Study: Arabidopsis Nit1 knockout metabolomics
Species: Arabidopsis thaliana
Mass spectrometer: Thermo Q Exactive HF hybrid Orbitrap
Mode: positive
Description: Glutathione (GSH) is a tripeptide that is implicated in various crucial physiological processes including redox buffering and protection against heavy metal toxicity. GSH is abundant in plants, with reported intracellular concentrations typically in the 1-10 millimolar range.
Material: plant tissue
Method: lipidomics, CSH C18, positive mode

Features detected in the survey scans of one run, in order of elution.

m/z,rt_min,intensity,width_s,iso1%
257.1902,0.66,1.4e6,2,18
1049.0760,0.66,3.6e6,3,133
1049.8274,0.66,3.0e6,3,5
1048.8253,0.66,1.7e6,3,-
1052.8305,0.67,8.8e5,2,76
1052.5796,0.67,8.6e5,2,111
271.1695,0.69,1.7e6,2,22
271.1444,0.69,1.3e6,2,-
453.1678,0.69,1.2e6,2,25
502.3166,0.69,8.3e5,2,29
459.2494,0.69,5.2e5,2,-
437.1938,0.70,1.3e6,3,26
172.1697,0.70,6.1e5,2,-
256.2273,0.70,1.1e6,4,18
330.2641,0.71,6.1e5,2,13
275.2007,0.71,5.0e5,2,-
428.3850,0.73,1.6e6,1,-
363.2622,0.73,1.4e6,1,-
244.2062,0.73,7.9e5,2,-
343.2270,0.73,8.1e5,3,24
420.2748,0.73,7.5e5,2,33
448.3062,0.73,4.8e5,2,24
214.2522,0.74,1.1e6,1,-
509.2727,0.75,2.1e6,2,25
504.3173,0.75,1.5e6,2,-
372.2748,0.75,1.0e6,1,-
277.1801,0.75,7.5e5,1,-
295.1906,0.75,6.0e5,2,-
325.2375,0.75,5.5e5,2,-
149.0599,0.75,5.3e5,2,-
599.4102,0.76,4.7e6,1,44
131.1294,0.76,1.6e6,2,-
181.1224,0.76,1.1e6,2,-
293.2114,0.76,1.1e6,2,-
301.2166,0.76,9.4e5,1,-
230.2480,0.76,5.7e5,1,-
295.2271,0.76,5.3e5,2,-
358.2956,0.76,5.2e5,2,-
383.2584,0.76,5.1e5,2,-
347.2372,0.76,4.9e5,3,-
283.2058,0.76,4.9e5,1,-
376.3061,0.77,1.3e6,1,-
350.2546,0.77,8.5e5,9,-
149.0235,0.78,2.7e6,7,9
331.2171,0.80,5.3e5,5,34
322.2380,0.88,6.1e5,4,20
599.4102,0.88,1.0e6,4,54
221.1175,0.88,6.7e5,4,16
279.1019,0.88,6.6e5,3,24
277.1802,0.88,4.9e5,4,16
131.1293,0.90,1.3e6,12,-
518.3248,0.91,1.3e6,6,31
244.2275,0.91,9.6e5,4,14
307.2271,0.92,9.7e5,3,20
352.2850,0.92,7.4e5,3,20
324.2536,0.92,6.5e5,4,20
289.2165,0.92,5.7e5,4,24
287.2009,0.95,1.1e6,3,19
304.2274,0.95,6.0e5,3,-
316.2850,0.96,6.2e5,5,21
327.2323,0.96,1.1e6,4,26
316.2275,0.97,5.3e5,3,24
304.3003,0.98,9.3e5,3,23
163.1330,0.99,1.4e6,23,-
200.2011,0.99,6.3e5,3,-
294.2067,0.99,1.1e6,3,18
308.2563,1.01,3.5e6,4,20
268.2638,1.01,3.0e6,4,18
267.1859,1.02,1.8e6,8,-
480.3538,1.02,1.0e6,3,29
149.0235,1.04,2.9e6,14,-
422.3746,1.04,1.0e6,4,28
267.1728,1.05,9.2e5,3,17
367.2461,1.05,5.8e5,3,22
520.3406,1.06,3.2e6,3,29
383.2586,1.08,1.1e6,3,25
478.2934,1.09,6.4e5,3,24
271.2272,1.10,7.3e5,8,22
364.2699,1.10,5.5e5,3,18
600.4138,1.11,9.3e5,21,-
286.2380,1.11,6.1e5,3,22
335.1258,1.11,2.8e6,2,20
351.0998,1.11,5.9e5,2,26
318.3006,1.12,1.7e6,4,21
131.1293,1.13,9.8e5,15,-
520.3406,1.15,3.4e6,3,29
268.1941,1.15,2.2e6,3,-
184.0998,1.15,8.5e5,3,14
340.2846,1.15,6.7e5,4,27
797.4458,1.15,6.0e5,3,41
277.2166,1.16,1.2e6,3,19
466.2935,1.16,8.7e5,3,24
295.2272,1.16,8.2e5,3,21
347.2198,1.16,6.4e5,2,-
397.2932,1.19,8.5e5,6,20
444.3089,1.20,2.4e6,3,17
486.3561,1.20,1.3e6,3,24
421.2329,1.20,8.7e5,3,19
357.3005,1.20,5.0e5,6,29
409.2741,1.21,2.5e6,4,35
317.1153,1.21,1.1e6,3,21
366.2642,1.21,8.1e5,4,26
214.0994,1.21,7.2e5,10,-
579.2935,1.21,7.0e5,3,41
674.4404,1.23,1.6e6,3,36
247.2271,1.24,7.5e5,3,17
308.2798,1.24,5.6e5,3,-
383.2584,1.24,5.2e5,4,26
488.2753,1.26,3.1e6,3,25
510.2573,1.26,1.4e6,3,27
815.4564,1.26,8.6e5,3,48
418.3532,1.27,4.1e6,3,22
390.3219,1.27,2.5e6,4,21
355.2847,1.27,2.3e6,4,25
373.2953,1.27,1.7e6,4,23
163.1330,1.27,1.3e6,6,-
411.2513,1.27,5.6e5,4,21
599.4104,1.28,2.4e6,21,-
471.3799,1.28,8.1e5,3,29
1045.8292,1.31,2.3e6,4,6
1045.3279,1.32,3.7e6,4,21
1045.0774,1.32,2.6e6,5,125
502.3169,1.32,1.4e6,3,31
1044.8268,1.32,1.0e6,4,-
530.3484,1.32,9.8e5,3,37
485.2902,1.32,7.3e5,3,33
260.2377,1.33,4.9e5,2,23
1048.8313,1.36,4.8e5,5,81
272.2586,1.37,5.9e5,3,14
471.3799,1.38,6.8e5,3,31
496.3404,1.39,5.0e6,3,27
518.3225,1.39,5.0e5,3,28
409.2742,1.40,1.4e6,4,31
163.1330,1.40,1.4e6,9,-
395.2773,1.42,3.0e6,3,27
390.3219,1.42,1.3e6,3,21
418.3531,1.42,1.2e6,3,30
454.2934,1.42,6.9e5,3,20
355.2848,1.42,5.8e5,3,20
332.3316,1.46,1.3e6,3,24
149.0236,1.47,3.8e6,7,-
305.2479,1.48,7.8e5,7,26
615.2461,1.48,5.7e5,3,49
367.2636,1.49,3.2e6,3,26
349.2530,1.49,8.4e5,3,-
300.2901,1.50,4.9e5,3,20
375.3221,1.52,1.3e6,3,23
228.2325,1.52,1.1e6,3,14
522.3561,1.53,5.1e5,3,30
403.2330,1.53,4.9e5,3,25
801.4771,1.55,1.3e6,3,46
293.2478,1.55,1.0e6,2,30
678.4818,1.55,6.7e5,3,47
722.5062,1.55,6.1e5,3,35
510.3560,1.57,3.9e6,3,29
676.4558,1.57,2.5e6,3,43
583.4153,1.57,2.4e6,6,45
590.4270,1.57,1.1e6,3,32
634.4529,1.57,9.6e5,3,38
360.2537,1.57,4.8e5,3,18
149.0235,1.57,3.9e6,5,-
546.4007,1.58,1.0e6,3,29
163.1330,1.59,1.4e6,10,-
370.2954,1.59,9.7e5,3,24
502.3741,1.59,9.5e5,3,28
458.3480,1.59,9.3e5,3,30
414.3217,1.59,8.1e5,3,32
375.2508,1.60,1.3e6,3,20
242.2844,1.60,8.5e5,3,17
299.2583,1.61,1.2e6,4,19
799.4609,1.61,7.6e5,4,51
344.3162,1.61,5.9e5,4,22
784.4767,1.61,5.1e5,3,47
702.4715,1.62,1.9e6,5,42
375.3220,1.63,2.4e6,3,26
172.1333,1.63,1.1e6,3,13
188.1282,1.63,5.8e5,3,13
352.2461,1.64,7.6e5,3,22
671.2725,1.65,5.5e5,3,57
149.0235,1.65,3.9e6,5,-
427.2669,1.65,1.8e6,7,27
422.3115,1.65,1.2e6,7,25
450.3428,1.65,6.3e5,7,29
654.4350,1.65,4.9e5,2,30
314.2693,1.66,6.7e5,2,18
375.2681,1.67,2.0e6,3,31
560.4317,1.67,5.3e5,3,41
393.2791,1.68,3.6e6,3,28
532.4002,1.68,7.4e5,3,35
398.3268,1.69,7.9e5,3,27
391.2248,1.69,7.3e5,3,27
443.2394,1.69,5.1e5,3,16
370.2955,1.69,3.1e6,3,27
353.2689,1.69,1.6e6,3,26
692.4509,1.70,6.6e5,3,48
141.0006,1.71,3.2e6,32,-
163.1330,1.71,1.4e6,14,-
214.1020,1.71,1.0e6,27,-
660.4243,1.72,1.6e6,3,48
149.0235,1.72,4.4e6,7,-
